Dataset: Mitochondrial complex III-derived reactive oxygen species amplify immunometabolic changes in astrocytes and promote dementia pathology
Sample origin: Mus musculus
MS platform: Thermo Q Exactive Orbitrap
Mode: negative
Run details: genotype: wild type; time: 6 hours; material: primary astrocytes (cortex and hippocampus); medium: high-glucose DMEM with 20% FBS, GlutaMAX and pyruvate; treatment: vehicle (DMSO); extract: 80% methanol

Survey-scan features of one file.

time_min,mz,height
0.99,123.031,6.2e4
0.99,208.084,5.7e4
0.99,250.085,5.5e4
1.03,115.051,2.6e5
1.03,93.009,7.1e4
1.05,131.036,4.5e5
1.05,172.063,4.3e5
1.05,110.036,4.2e5
1.05,160.063,3.9e5
1.05,149.047,3.8e5
1.05,225.089,3.6e5
1.05,121.041,3.6e5
1.05,127.051,3.6e5
1.05,198.078,3.5e5
1.05,135.056,3.4e5
1.05,161.083,3.2e5
1.05,216.089,3.2e5
1.05,133.041,3.2e5
1.05,139.051,3.2e5
1.05,81.046,3.1e5
1.05,103.015,3.0e5
1.05,174.078,3.0e5
1.05,164.083,2.9e5
1.05,107.025,2.9e5
1.05,162.078,2.9e5
1.05,178.062,2.8e5
1.05,190.073,2.8e5
1.05,187.062,2.8e5
1.05,204.089,2.8e5
1.05,205.073,2.8e5
1.05,166.062,2.7e5
1.05,184.063,2.7e5
1.05,185.083,2.7e5
1.05,201.078,2.7e5
1.05,180.078,2.7e5
1.05,191.094,2.6e5
1.05,214.073,2.5e5
1.05,148.063,2.5e5
1.05,165.078,2.5e5
1.05,82.030,2.5e5
1.05,116.025,2.4e5
1.05,154.062,2.4e5
1.05,212.094,2.3e5
1.05,111.056,2.3e5
1.05,160.051,2.3e5
1.05,217.084,2.2e5
1.05,151.051,2.2e5
1.05,152.046,2.1e5
1.05,203.094,2.1e5
1.05,123.068,2.1e5
1.05,192.078,2.1e5
1.05,146.036,2.1e5
1.05,193.073,2.1e5
1.05,151.062,2.1e5
1.05,140.046,2.0e5
1.05,218.104,2.0e5
1.05,158.072,2.0e5
1.05,239.105,2.0e5
1.05,188.094,2.0e5
1.05,174.067,1.9e5
1.05,191.057,1.8e5
1.05,243.100,1.8e5
1.05,104.025,1.8e5
1.05,164.046,1.8e5
1.05,119.025,1.8e5
1.05,254.116,1.7e5
1.05,119.061,1.7e5
1.05,183.067,1.7e5
1.05,210.078,1.7e5
1.05,211.073,1.7e5
1.05,229.084,1.7e5
1.05,108.020,1.6e5
1.05,227.105,1.6e5
1.05,164.094,1.6e5
1.05,149.083,1.6e5
1.05,223.074,1.6e5
1.05,156.057,1.6e5
1.05,255.100,1.6e5
1.05,207.088,1.6e5
1.05,237.089,1.5e5
1.05,137.047,1.5e5
1.05,168.078,1.5e5
1.05,219.088,1.5e5
1.05,173.047,1.5e5
1.05,252.100,1.5e5
1.05,169.062,1.5e5
1.05,137.072,1.4e5
1.05,122.072,1.4e5
1.05,153.067,1.4e5
1.05,117.046,1.4e5
1.05,94.041,1.3e5
1.05,137.083,1.3e5
1.05,231.100,1.3e5
1.05,178.073,1.3e5
1.05,242.105,1.3e5
1.05,188.057,1.3e5
1.05,220.084,1.3e5
1.05,176.094,1.3e5
1.05,152.083,1.2e5
1.05,179.094,1.2e5
